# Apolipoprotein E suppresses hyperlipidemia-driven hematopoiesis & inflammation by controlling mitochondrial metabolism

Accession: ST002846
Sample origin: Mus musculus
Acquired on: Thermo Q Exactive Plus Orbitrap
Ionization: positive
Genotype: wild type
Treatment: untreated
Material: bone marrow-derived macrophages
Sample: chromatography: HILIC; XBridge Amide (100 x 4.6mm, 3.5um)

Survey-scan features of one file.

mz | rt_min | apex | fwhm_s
123.0553 | 0.07 | 5.4e5 | 172
145.1699 | 0.09 | 1.2e6 | 12
74.0986 | 0.09 | 3.3e5 | 8
156.1495 | 0.09 | 2.4e5 | 24
210.1811 | 0.09 | 1.9e5 | 7
187.1263 | 0.09 | 1.3e5 | 177
252.2168 | 0.09 | 8.7e4 | 24
113.1073 | 0.12 | 8.7e5 | 22
139.9146 | 0.12 | 8.1e5 | 24
210.1964 | 0.12 | 6.8e5 | 19
185.1647 | 0.12 | 4.8e5 | 12
123.9407 | 0.12 | 2.5e5 | 19
366.1936 | 0.12 | 2.3e5 | 10
288.1915 | 0.12 | 1.6e5 | 14
169.1698 | 0.12 | 1.4e5 | 12
195.1450 | 0.12 | 7.0e4 | 8
238.2276 | 0.15 | 1.1e6 | 12
159.1491 | 0.15 | 6.5e5 | 21
115.1230 | 0.15 | 5.4e5 | 19
72.0809 | 0.15 | 4.5e5 | 34
338.1626 | 0.15 | 2.2e5 | 17
168.1576 | 0.15 | 2.1e5 | 12
225.1889 | 0.15 | 5.3e4 | 171
165.0509 | 0.18 | 9.8e5 | 48
126.0774 | 0.18 | 5.4e4 | 169
136.9402 | 0.24 | 1.1e6 | 17
159.1128 | 0.30 | 3.5e5 | 225
171.1492 | 0.33 | 5.2e5 | 220
81.0423 | 0.36 | 5.0e4 | 28
101.0710 | 0.44 | 1.4e6 | 41
158.1539 | 0.50 | 1.9e5 | 167
134.0713 | 0.53 | 7.4e4 | 171
90.0550 | 0.62 | 1.0e6 | 29
84.0573 | 0.62 | 1.1e5 | 10
136.9402 | 0.76 | 1.5e6 | 31
146.9803 | 0.79 | 2.3e5 | 182
136.0618 | 0.79 | 1.5e5 | 174
124.0870 | 0.82 | 9.7e5 | 167
84.0574 | 0.82 | 1.2e5 | 47
199.1804 | 0.82 | 1.1e5 | 174
146.1652 | 0.85 | 9.1e5 | 119
136.9402 | 0.87 | 1.5e6 | 10
118.0863 | 0.87 | 1.1e6 | 215
90.0550 | 0.87 | 1.0e6 | 12
125.0710 | 0.87 | 1.0e5 | 171
101.0710 | 1.02 | 1.3e6 | 43
202.1801 | 1.19 | 1.1e6 | 174
120.9663 | 1.19 | 8.7e5 | 35
126.0549 | 1.22 | 7.1e4 | 171
106.0863 | 1.22 | 5.9e4 | 163
90.0550 | 1.30 | 1.0e6 | 35
122.0812 | 1.48 | 1.2e6 | 91
199.1077 | 1.48 | 1.1e5 | 174
90.0550 | 1.62 | 1.1e6 | 16
120.9663 | 1.62 | 8.9e5 | 9
131.1179 | 1.62 | 6.8e5 | 174
84.0574 | 1.68 | 1.2e5 | 35
80.9932 | 1.68 | 1.1e5 | 166
101.0710 | 1.77 | 1.3e6 | 17
90.0550 | 1.88 | 9.6e5 | 7
245.1149 | 1.91 | 6.8e4 | 156
346.3312 | 1.97 | 3.2e5 | 43
143.0815 | 2.00 | 5.5e4 | 161
122.0713 | 2.03 | 7.6e4 | 172
440.3579 | 2.03 | 5.0e4 | 42
445.2330 | 2.06 | 6.5e5 | 7
425.1359 | 2.06 | 2.2e5 | 7
129.1022 | 2.06 | 1.4e5 | 172
274.2740 | 2.06 | 1.4e5 | 16
226.0476 | 2.06 | 5.3e4 | 135
375.0980 | 2.14 | 7.7e4 | 145
194.0787 | 2.14 | 7.5e4 | 102
186.8282 | 2.14 | 7.5e4 | 154
122.0812 | 2.17 | 1.2e6 | 40
186.0581 | 2.17 | 4.6e5 | 161
114.8927 | 2.17 | 2.8e5 | 159
210.0526 | 2.17 | 2.2e5 | 104
337.1422 | 2.17 | 1.6e5 | 176
304.0611 | 2.17 | 9.2e4 | 135
374.3625 | 2.17 | 7.7e4 | 40
330.3364 | 2.17 | 6.4e4 | 31
294.0737 | 2.17 | 6.1e4 | 97
372.3469 | 2.17 | 5.6e4 | 40
121.9744 | 2.20 | 5.2e4 | 24
246.2427 | 2.23 | 5.8e4 | 10
112.8957 | 2.26 | 9.5e5 | 163
331.0607 | 2.26 | 2.6e5 | 28
246.7840 | 2.26 | 7.9e4 | 133
90.0550 | 2.29 | 1.0e6 | 24
402.0976 | 2.29 | 1.1e5 | 131
267.0061 | 2.29 | 1.0e5 | 66
282.9800 | 2.29 | 1.0e5 | 33
315.0866 | 2.29 | 7.1e4 | 19
244.7869 | 2.29 | 6.6e4 | 135
188.8254 | 2.29 | 6.2e4 | 135
262.7581 | 2.29 | 5.8e4 | 128
275.0948 | 2.29 | 5.1e4 | 35
317.0449 | 2.29 | 5.0e4 | 16
230.2478 | 2.32 | 1.3e5 | 10
274.2376 | 2.32 | 9.5e4 | 7
